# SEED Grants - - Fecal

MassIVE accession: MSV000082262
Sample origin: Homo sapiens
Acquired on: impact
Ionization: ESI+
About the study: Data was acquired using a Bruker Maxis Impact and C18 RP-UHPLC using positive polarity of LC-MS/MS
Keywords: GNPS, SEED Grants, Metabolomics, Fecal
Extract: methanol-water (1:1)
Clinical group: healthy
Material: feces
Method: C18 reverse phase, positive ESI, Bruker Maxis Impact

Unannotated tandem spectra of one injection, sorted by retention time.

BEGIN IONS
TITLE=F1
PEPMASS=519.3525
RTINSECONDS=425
133.0912 5
516.3439 4
517.3900 100
519.3530 84
END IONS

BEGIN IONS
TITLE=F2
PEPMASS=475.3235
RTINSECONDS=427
133.0906 5
472.3138 11
472.8168 7
473.3611 100
475.3232 92
END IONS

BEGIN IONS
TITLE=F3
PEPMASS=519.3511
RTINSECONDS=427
89.0629 4
133.0905 5
144.0818 2
177.1182 3
516.3433 6
516.8459 4
517.3887 41
519.3511 100
END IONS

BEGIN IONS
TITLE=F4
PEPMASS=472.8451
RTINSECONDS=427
71.0902 16
85.1041 20
87.0470 14
89.0629 100
133.0913 98
144.0817 40
177.1213 59
221.1468 12
233.0799 13
251.0903 18
277.1095 15
289.1713 27
333.2028 20
375.2083 16
413.3058 12
419.2397 13
450.3047 24
470.3569 12
471.3445 83
END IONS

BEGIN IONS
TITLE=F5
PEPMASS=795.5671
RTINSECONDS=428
133.0901 1
793.5514 1
795.5682 100
END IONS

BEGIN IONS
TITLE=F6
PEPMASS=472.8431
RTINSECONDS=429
71.0889 12
85.1043 20
89.0631 93
102.0716 15
113.1366 10
117.0963 10
124.0836 12
133.0902 100
144.0815 31
165.0981 10
177.1169 60
221.1462 17
251.0890 17
277.1021 11
289.1716 20
333.1995 17
375.2128 14
377.2287 11
450.2992 15
471.3123 45
471.3397 46
END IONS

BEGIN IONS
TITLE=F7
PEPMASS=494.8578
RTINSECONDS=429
71.0884 9
85.1045 14
87.0472 9
89.0626 58
102.0710 15
124.0860 13
133.0905 100
144.0821 18
166.0955 12
177.1180 48
221.1429 15
241.2240 22
251.0888 11
289.1738 12
333.2003 21
375.2126 15
463.2664 9
481.2752 13
492.3199 12
493.3271 12
END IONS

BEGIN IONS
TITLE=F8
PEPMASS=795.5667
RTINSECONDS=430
133.0908 1
793.5515 1
795.5670 100
END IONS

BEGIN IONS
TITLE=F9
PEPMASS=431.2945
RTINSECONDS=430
89.0630 8
133.0899 6
161.1380 14
253.2021 5
271.2152 4
289.2254 23
428.2858 28
428.7865 20
429.3324 100
431.2948 56
END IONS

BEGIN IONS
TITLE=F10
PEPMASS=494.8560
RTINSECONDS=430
71.0891 16
85.1027 16
87.0474 10
89.0627 72
124.0861 11
133.0900 100
144.0824 23
166.0966 12
177.1193 65
221.1458 14
241.2217 17
277.1039 11
289.1718 19
333.1952 16
375.2124 14
419.2346 10
481.2767 9
492.3165 14
492.8076 11
END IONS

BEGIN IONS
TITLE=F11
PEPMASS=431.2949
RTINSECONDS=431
89.0623 5
133.0898 5
289.2236 6
428.2853 15
428.7850 13
429.3315 100
431.2927 28
END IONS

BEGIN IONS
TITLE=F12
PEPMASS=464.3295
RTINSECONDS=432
71.0886 15
85.1037 26
87.0474 6
89.0626 100
90.0659 6
95.0886 6
109.1055 6
111.1207 10
133.0900 99
135.1212 7
144.0807 7
161.1026 6
165.0968 38
177.1189 39
207.0618 6
221.1447 9
239.1587 9
283.1851 14
289.1712 14
333.1979 18
375.2083 7
419.2403 10
425.3315 6
433.2064 12
461.3052 8
END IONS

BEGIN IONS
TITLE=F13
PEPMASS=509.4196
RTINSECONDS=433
71.0890 15
85.1042 23
87.0467 5
89.0626 76
99.1206 6
111.1191 6
113.1354 5
117.0942 4
133.0903 100
134.0930 6
144.0830 4
177.1182 30
221.1476 6
283.1862 5
289.1723 9
296.2040 4
327.2123 10
333.1996 9
377.2282 4
507.3429 33
END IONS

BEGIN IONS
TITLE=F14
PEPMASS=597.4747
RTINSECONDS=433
71.0886 6
85.1045 18
87.0471 4
89.0626 59
111.1201 4
113.1362 6
117.0964 4
127.1529 4
133.0902 100
134.0935 8
177.1181 39
183.2174 4
221.1445 7
315.2985 5
318.2138 5
415.2681 6
595.3983 6
END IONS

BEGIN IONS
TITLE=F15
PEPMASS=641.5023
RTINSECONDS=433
71.0882 7
85.1042 14
87.0471 5
89.0627 60
111.1216 5
113.1360 7
117.0942 8
127.1508 5
133.0904 100
134.0938 6
177.1180 43
184.0777 4
221.1461 10
340.2322 4
362.2419 5
384.2596 4
575.4304 8
638.4393 5
END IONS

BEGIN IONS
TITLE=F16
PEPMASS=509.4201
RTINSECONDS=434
69.0735 4
71.0882 15
83.0892 4
85.1038 27
89.0627 97
90.0661 4
97.1052 5
99.1202 5
111.1201 7
113.1371 4
117.0945 4
127.1526 4
133.0901 100
134.0941 10
144.0818 5
177.1182 39
178.1213 5
221.1454 5
274.1874 5
283.1831 8
289.1700 9
296.2025 5
327.2108 10
333.2002 11
375.2123 4
377.2261 9
507.3440 11
END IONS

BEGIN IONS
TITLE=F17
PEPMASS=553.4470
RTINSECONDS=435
71.0887 9
85.1040 17
89.0629 79
111.1202 5
127.1526 4
133.0903 100
134.0929 8
177.1180 38
178.1217 5
221.1463 8
296.2036 5
333.1974 4
340.2300 6
371.2406 8
551.3788 4
END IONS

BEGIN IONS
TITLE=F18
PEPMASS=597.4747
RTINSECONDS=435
71.0888 6
85.1045 12
87.0474 5
89.0626 58
90.0660 4
99.1201 4
111.1210 6
113.1366 6
117.0949 4
133.0904 100
134.0937 6
177.1183 37
221.1459 6
340.2319 5
362.2434 6
415.2664 7
END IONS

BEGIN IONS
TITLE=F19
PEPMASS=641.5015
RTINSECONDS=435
71.0875 5
85.1043 12
87.0470 5
89.0629 60
99.1203 5
113.1356 5
117.0953 7
127.1525 6
131.0743 4
133.0902 100
134.0939 7
177.1180 44
183.2181 7
221.1468 7
575.4291 6
638.4356 4
END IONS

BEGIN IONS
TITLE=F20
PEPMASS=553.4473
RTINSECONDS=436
71.0886 11
85.1043 21
87.0460 4
89.0627 80
90.0654 4
97.1039 4
99.1203 6
111.1203 5
113.1363 6
117.0949 7
127.1507 5
133.0900 100
134.0936 8
177.1180 39
178.1198 4
221.1478 8
296.2032 4
318.2172 4
327.2102 7
340.2312 5
371.2404 8
END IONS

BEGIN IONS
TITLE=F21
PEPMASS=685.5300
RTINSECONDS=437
71.0875 6
85.1039 13
87.0469 5
89.0626 56
99.1202 6
111.1200 4
113.1356 7
117.0945 9
127.1524 6
131.0747 4
133.0902 100
134.0935 10
177.1175 48
183.2164 10
221.1456 11
315.3002 4
384.2570 4
406.2728 5
428.2860 4
503.3195 6
619.4592 16
620.4590 5
682.4614 5
END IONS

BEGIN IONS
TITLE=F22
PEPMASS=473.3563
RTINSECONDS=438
89.0630 1
133.0901 2
144.0839 1
177.1176 1
251.0908 1
471.3431 1
473.3593 100
END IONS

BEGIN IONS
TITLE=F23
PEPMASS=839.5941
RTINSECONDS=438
133.0899 1
839.5939 100
END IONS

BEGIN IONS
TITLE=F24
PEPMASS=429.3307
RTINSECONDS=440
89.0621 2
102.0709 1
133.0907 2
165.0965 1
177.1181 1
207.0596 1
233.0775 1
251.0876 2
277.1050 1
406.2708 1
409.1843 1
427.3192 1
429.3318 100
END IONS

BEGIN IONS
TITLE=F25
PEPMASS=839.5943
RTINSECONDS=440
133.0903 1
177.1179 1
836.6450 1
839.5941 100
END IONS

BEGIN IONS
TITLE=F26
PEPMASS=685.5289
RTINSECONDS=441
71.0889 7
85.1043 16
87.0475 7
89.0628 69
99.1198 5
113.1360 6
117.0950 8
127.1522 7
131.0748 4
133.0903 100
134.0938 7
177.1180 45
178.1223 5
183.2166 14
221.1459 9
227.2438 4
271.2715 5
315.2997 6
362.2442 5
503.3244 4
619.4575 7
682.4626 4
END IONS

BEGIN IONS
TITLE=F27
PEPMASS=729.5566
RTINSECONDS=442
71.0885 6
85.1043 16
87.0464 7
89.0626 62
99.1194 5
113.1366 8
117.0942 10
127.1531 6
131.0743 5
133.0903 100
134.0936 8
175.1024 5
177.1178 52
178.1217 5
183.2169 17
184.2197 4
221.1448 8
270.3234 5
271.2719 8
315.3021 6
384.2599 6
547.3476 5
663.4849 28
664.4903 8
726.4906 7
729.5602 4
END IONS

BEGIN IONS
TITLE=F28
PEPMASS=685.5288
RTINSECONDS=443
71.0890 7
85.1043 15
87.0473 6
89.0628 71
99.1199 5
113.1367 7
117.0941 9
127.1521 6
131.0750 5
133.0900 100
134.0932 7
141.1687 4
175.1042 4
177.1179 43
183.2167 14
221.1446 8
362.2436 4
384.2572 4
619.4592 14
620.4604 4
682.4625 6
END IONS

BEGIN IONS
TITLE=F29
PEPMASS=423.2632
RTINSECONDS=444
134.9886 12
152.9998 46
162.9844 33
180.9954 100
181.9992 5
199.0066 14
237.0599 4
END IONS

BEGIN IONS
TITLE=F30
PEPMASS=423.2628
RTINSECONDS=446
89.0629 4
134.9883 12
152.9997 51
162.9841 37
180.9953 100
181.9988 5
199.0065 15
237.0596 5
END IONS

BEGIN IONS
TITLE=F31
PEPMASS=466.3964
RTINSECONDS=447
71.0880 9
85.1038 22
89.0626 100
133.0899 84
134.0934 5
177.1183 24
180.9962 7
195.1289 6
239.1557 9
283.1826 11
END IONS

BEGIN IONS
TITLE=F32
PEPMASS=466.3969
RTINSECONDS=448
71.0876 11
85.1041 21
87.0477 4
89.0628 100
133.0899 86
134.0926 5
177.1169 30
183.2155 6
195.1291 7
239.1554 9
283.1855 10
357.2893 5
END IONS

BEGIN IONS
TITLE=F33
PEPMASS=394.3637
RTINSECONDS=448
71.0880 23
83.0879 7
85.1047 24
87.0476 7
89.0620 80
99.1216 7
107.0551 5
107.0748 7
127.1524 7
133.0898 100
134.0948 10
145.1060 5
151.1011 25
152.1020 5
177.1169 30
195.1283 79
207.0178 5
230.1636 5
251.0480 6
251.0885 6
277.1026 8
377.3346 21
END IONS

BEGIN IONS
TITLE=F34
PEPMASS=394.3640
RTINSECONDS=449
71.0870 9
81.0732 9
85.1044 28
89.0621 90
133.0897 100
147.1193 7
151.1012 18
177.1185 8
195.1285 94
196.1316 17
251.0918 9
277.1077 8
377.3354 9
391.7697 8
END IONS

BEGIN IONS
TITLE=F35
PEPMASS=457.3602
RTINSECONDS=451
189.1710 1
207.1804 2
229.1654 2
233.1583 1
399.3189 3
400.3229 1
437.3509 1
454.3125 1
455.3543 3
457.3608 100
END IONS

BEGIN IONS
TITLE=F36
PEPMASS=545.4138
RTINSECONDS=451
487.3728 2
488.3768 1
543.4003 2
545.4141 100
END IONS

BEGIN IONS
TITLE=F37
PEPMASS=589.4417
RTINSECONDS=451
409.3566 1
531.4000 1
587.4252 2
589.4424 100
END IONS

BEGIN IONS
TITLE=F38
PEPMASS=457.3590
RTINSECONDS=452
189.1688 1
207.1809 3
229.1651 3
233.1594 2
247.1762 1
399.3203 3
400.3222 1
437.3528 2
438.3563 1
455.3553 2
457.3609 100
END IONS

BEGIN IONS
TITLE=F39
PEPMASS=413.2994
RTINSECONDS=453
147.1200 1
355.2889 2
411.3223 2
413.3003 100
END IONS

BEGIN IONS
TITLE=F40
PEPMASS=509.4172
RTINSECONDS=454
71.0862 8
85.1040 18
87.0498 5
89.0625 91
90.0664 5
97.1035 4
117.0943 4
121.1038 4
133.0895 100
134.0941 4
149.0629 5
177.1178 33
183.2146 11
274.1881 7
283.1824 16
327.2122 10
465.3843 4
507.3237 8
507.3736 7
END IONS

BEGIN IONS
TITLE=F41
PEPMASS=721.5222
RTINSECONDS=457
719.5020 1
721.5230 100
END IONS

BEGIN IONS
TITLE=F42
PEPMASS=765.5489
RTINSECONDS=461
133.0889 1
763.5325 1
765.5501 100
END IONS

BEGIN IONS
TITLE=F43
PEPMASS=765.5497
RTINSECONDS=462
133.0887 1
762.5305 1
763.5089 1
765.5496 100
END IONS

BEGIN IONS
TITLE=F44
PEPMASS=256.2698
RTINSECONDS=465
88.0791 9
102.0928 10
116.1096 3
256.2704 100
END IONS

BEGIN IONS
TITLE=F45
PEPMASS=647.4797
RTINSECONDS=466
215.1376 1
291.0939 1
337.1116 10
338.1137 1
644.4548 3
645.2852 1
645.4164 5
645.4675 6
645.9174 2
647.4821 100
END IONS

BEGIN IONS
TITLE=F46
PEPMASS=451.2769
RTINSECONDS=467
89.0623 6
95.0889 4
123.0840 3
133.0902 10
154.0203 5
177.1185 4
205.1605 5
211.1658 3
233.1593 5
383.3477 3
395.2119 5
435.3331 6
448.3210 4
449.3142 5
451.2770 100
END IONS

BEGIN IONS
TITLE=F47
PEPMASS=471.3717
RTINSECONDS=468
133.0992 1
137.1391 1
165.1317 1
229.1688 1
251.0503 1
307.1185 1
363.1809 1
367.3145 1
383.3003 1
383.3388 3
384.3433 1
385.3511 1
413.3318 1
414.3349 1
425.3490 4
426.3582 2
435.3387 1
453.3469 11
454.3471 4
455.3583 2
468.3258 1
469.3549 4
471.3735 100
END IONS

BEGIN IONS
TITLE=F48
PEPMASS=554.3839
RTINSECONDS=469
89.0609 1
117.0952 2
133.0895 1
175.1364 1
177.1144 1
233.1823 1
313.2110 1
327.2102 1
454.3533 1
505.3516 1
551.3668 1
552.3527 1
554.3837 100
END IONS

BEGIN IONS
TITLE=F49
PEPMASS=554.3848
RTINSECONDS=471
89.0614 1
117.0962 1
133.0885 2
175.1390 1
177.1172 1
327.2103 1
331.2188 1
343.3268 1
389.2580 1
441.3298 1
551.3824 2
551.8602 1
552.3788 1
554.3845 100
END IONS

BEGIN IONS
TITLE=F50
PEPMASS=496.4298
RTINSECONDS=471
89.0621 22
93.0740 7
121.1042 6
133.0890 23
158.9665 8
177.1164 9
283.1779 9
383.1394 8
439.2075 11
441.2197 11
477.3389 6
493.3349 13
494.3315 8
494.5167 6
494.5784 100
END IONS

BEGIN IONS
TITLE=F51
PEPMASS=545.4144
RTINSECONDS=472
117.0937 1
175.1379 1
313.2063 1
331.2196 1
337.1128 1
371.2506 1
389.2601 1
447.2985 2
448.3022 1
505.3417 1
506.3520 1
543.3923 2
545.4141 100
END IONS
